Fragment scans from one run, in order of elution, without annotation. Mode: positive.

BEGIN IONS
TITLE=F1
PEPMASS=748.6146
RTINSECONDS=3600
184.009 100
184.981 23
185.994 7
308.365 2
364.269 8
385.322 3
563.588 1
605.627 3
606.761 5
607.630 30
705.542 2
730.443 2
END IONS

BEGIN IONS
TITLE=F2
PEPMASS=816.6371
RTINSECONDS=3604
183.979 100
184.985 26
185.979 10
432.390 1
504.411 1
605.727 2
630.741 1
631.620 32
662.780 1
675.707 1
693.457 4
718.684 2
756.516 1
757.563 25
758.298 1
773.597 8
798.809 3
799.653 1
END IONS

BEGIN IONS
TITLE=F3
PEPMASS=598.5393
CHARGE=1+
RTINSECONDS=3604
144.816 1
149.011 1
200.034 1
238.163 1
251.274 1
254.970 1
297.337 1
341.365 1
368.443 1
504.326 1
579.627 6
580.636 1
598.536 100
END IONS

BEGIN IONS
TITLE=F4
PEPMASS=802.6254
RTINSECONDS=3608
183.961 51
184.893 3
185.989 2
339.271 2
414.237 8
418.356 2
491.278 2
509.279 3
603.539 10
617.574 3
639.618 3
640.660 12
661.603 16
679.623 9
758.722 9
759.572 100
760.309 3
784.710 3
END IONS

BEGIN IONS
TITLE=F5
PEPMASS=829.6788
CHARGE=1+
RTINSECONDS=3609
183.970 100
309.238 2
310.309 1
629.752 2
630.653 11
644.595 2
646.662 1
666.826 2
667.721 8
688.699 3
706.581 2
752.736 1
769.684 2
770.669 4
786.614 14
811.718 38
812.458 1
END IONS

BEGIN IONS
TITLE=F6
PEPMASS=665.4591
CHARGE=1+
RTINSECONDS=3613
309.279 3
311.294 3
402.228 2
403.232 1
440.211 1
495.268 2
496.270 11
497.272 15
551.329 5
552.332 43
553.335 100
608.395 10
609.398 47
665.451 7
END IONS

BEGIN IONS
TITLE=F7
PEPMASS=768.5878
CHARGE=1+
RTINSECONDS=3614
95.085 4
120.966 3
146.982 26
164.008 6
184.073 100
337.274 5
363.290 10
379.321 22
390.277 4
391.321 4
406.308 2
563.540 23
585.523 11
605.551 6
627.529 10
670.476 3
709.514 45
768.587 5
END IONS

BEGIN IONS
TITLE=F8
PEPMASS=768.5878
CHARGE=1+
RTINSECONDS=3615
183.988 10
363.277 4
378.306 4
379.332 6
390.290 24
406.335 15
407.303 3
408.331 2
432.330 7
563.633 2
585.566 2
613.702 2
627.624 46
670.638 3
708.801 10
709.595 100
725.504 7
750.706 8
END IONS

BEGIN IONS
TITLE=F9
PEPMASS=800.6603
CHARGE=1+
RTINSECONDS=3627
184.032 100
185.018 19
186.077 6
615.720 1
620.690 4
631.824 1
658.843 1
659.768 12
740.738 1
741.712 2
757.694 7
782.694 18
END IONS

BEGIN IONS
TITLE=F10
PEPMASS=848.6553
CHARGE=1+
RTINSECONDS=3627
125.000 1
184.074 28
848.659 100
END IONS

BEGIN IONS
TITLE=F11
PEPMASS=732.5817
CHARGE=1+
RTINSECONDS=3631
95.085 5
97.101 5
121.101 4
184.073 100
267.287 5
295.318 4
339.289 34
340.293 54
341.296 31
364.261 7
365.264 11
366.267 6
367.321 40
368.324 73
369.327 51
392.292 5
393.296 8
394.299 5
END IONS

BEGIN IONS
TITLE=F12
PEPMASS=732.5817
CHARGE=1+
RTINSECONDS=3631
183.995 16
267.275 3
339.270 12
340.300 17
341.306 10
364.285 76
365.278 100
366.259 51
367.330 17
368.331 31
369.324 21
392.310 53
393.311 79
394.297 50
419.377 4
591.640 3
713.659 8
714.615 52
END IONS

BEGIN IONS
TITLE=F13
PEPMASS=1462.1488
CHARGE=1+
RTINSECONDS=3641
367.389 6
393.361 18
394.463 16
589.733 9
730.734 100
731.904 48
732.698 13
744.888 5
953.930 15
1195.017 3
1253.746 8
1443.362 9
END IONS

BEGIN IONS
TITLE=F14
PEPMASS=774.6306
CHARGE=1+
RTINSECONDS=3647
183.998 100
184.963 20
186.072 3
504.392 2
505.413 5
509.484 1
533.507 2
731.550 3
END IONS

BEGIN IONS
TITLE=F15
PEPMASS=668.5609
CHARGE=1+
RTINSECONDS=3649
138.945 4
203.918 4
257.295 4
283.263 100
288.681 4
311.294 91
376.279 5
385.277 6
425.859 5
469.344 5
519.030 4
573.530 4
612.461 5
614.445 5
650.638 19
END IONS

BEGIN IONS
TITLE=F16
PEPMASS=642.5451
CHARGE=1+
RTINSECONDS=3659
227.106 1
240.227 12
269.196 2
291.223 1
293.275 10
295.293 3
309.170 2
311.267 5
313.266 12
369.343 1
383.374 2
385.299 56
449.456 2
515.539 1
533.597 4
607.361 2
624.753 7
625.591 100
END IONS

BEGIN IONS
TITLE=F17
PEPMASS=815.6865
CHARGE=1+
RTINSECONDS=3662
184.000 100
184.993 24
185.986 6
630.805 1
756.750 1
796.723 1
797.820 18
END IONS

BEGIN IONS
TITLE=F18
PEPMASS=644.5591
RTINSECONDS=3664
262.201 3
264.267 1
309.252 1
313.354 3
382.415 3
385.215 3
386.357 3
387.465 3
424.443 1
584.605 1
586.578 1
598.791 1
614.628 13
616.816 1
626.654 100
627.674 21
END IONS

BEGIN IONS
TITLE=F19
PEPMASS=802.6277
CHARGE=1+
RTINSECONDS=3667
183.994 89
184.927 4
186.053 1
442.338 8
463.256 2
481.257 3
506.352 1
603.643 2
640.713 4
661.648 16
679.640 8
759.579 100
783.792 2
784.704 2
802.632 8
END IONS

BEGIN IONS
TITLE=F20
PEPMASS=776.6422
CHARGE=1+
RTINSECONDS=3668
183.994 100
184.959 20
186.028 5
652.678 33
733.602 1
END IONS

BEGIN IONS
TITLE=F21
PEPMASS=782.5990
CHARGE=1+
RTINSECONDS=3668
95.085 6
119.086 3
146.982 100
184.073 99
264.269 13
322.346 6
323.350 10
361.273 14
362.277 18
363.280 10
393.336 7
420.325 4
421.329 8
467.257 3
577.510 32
577.584 8
599.498 60
723.531 27
END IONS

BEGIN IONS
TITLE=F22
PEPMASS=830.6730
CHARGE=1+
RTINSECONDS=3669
184.012 30
185.071 7
186.130 3
385.286 24
446.423 100
631.755 11
645.791 8
667.844 2
668.878 9
688.821 2
689.815 13
707.798 4
770.870 2
771.729 7
772.827 5
786.820 3
787.716 29
812.784 20
END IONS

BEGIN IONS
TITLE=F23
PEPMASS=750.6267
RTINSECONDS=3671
184.008 100
184.998 26
185.990 9
626.685 12
652.779 2
707.653 2
732.744 1
END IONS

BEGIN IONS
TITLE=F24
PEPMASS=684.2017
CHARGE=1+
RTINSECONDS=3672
147.066 9
149.045 25
207.032 9
221.084 46
223.064 6
225.043 27
239.095 15
266.999 8
281.051 18
285.010 15
299.062 11
341.018 100
355.070 67
359.029 71
400.985 17
418.995 5
429.089 39
475.004 7
END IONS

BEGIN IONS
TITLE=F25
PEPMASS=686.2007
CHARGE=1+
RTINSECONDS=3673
149.045 52
221.084 66
223.079 22
225.043 35
281.052 24
285.010 22
341.018 100
342.018 54
343.015 100
355.070 64
356.070 36
357.068 77
359.029 67
360.029 39
361.026 82
402.982 23
429.088 26
431.088 52
END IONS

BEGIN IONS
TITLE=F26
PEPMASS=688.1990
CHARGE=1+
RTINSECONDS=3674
149.045 32
221.084 36
223.081 31
225.044 22
341.018 33
342.018 29
343.016 100
344.016 37
345.014 33
356.071 24
357.068 54
358.067 25
359.061 25
361.026 59
362.027 22
363.024 26
431.087 33
433.085 26
END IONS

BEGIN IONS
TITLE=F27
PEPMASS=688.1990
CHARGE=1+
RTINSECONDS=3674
341.127 6
342.154 8
343.059 13
344.068 5
345.027 5
355.127 5
356.089 7
357.067 21
358.066 9
359.068 10
429.112 14
430.149 25
431.114 100
432.105 56
433.085 87
449.113 3
670.930 6
671.658 6
END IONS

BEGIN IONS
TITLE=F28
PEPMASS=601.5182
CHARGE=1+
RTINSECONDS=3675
201.204 3
267.323 4
269.276 4
271.269 23
285.260 13
289.303 3
313.324 36
345.374 7
359.370 9
361.366 27
411.477 4
481.657 6
491.553 30
493.566 2
509.564 100
511.691 4
527.570 16
583.606 45
END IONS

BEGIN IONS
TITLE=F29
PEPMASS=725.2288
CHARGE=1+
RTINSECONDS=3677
269.314 4
361.374 22
362.423 14
364.388 100
365.396 29
459.548 4
578.695 6
579.778 5
583.863 3
600.635 25
601.641 7
626.789 3
627.720 8
666.737 13
681.645 28
682.637 8
706.714 12
707.819 16
END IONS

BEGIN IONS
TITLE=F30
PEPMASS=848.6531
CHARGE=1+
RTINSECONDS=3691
183.965 100
526.413 3
538.562 1
552.382 3
562.491 1
576.487 1
663.001 2
663.676 10
665.788 1
707.626 15
747.600 2
787.716 1
788.636 11
789.615 15
830.579 2
831.578 1
END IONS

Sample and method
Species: Homo sapiens
Acquired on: LTQ Orbitrap Velos
Preparation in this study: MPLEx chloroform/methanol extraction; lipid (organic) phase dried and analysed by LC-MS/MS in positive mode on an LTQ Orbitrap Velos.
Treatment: icMERS-CoV infection
Time: 24 hours
Method: lipidomics, positive mode
Material: Calu-3 2B4 cells
Title: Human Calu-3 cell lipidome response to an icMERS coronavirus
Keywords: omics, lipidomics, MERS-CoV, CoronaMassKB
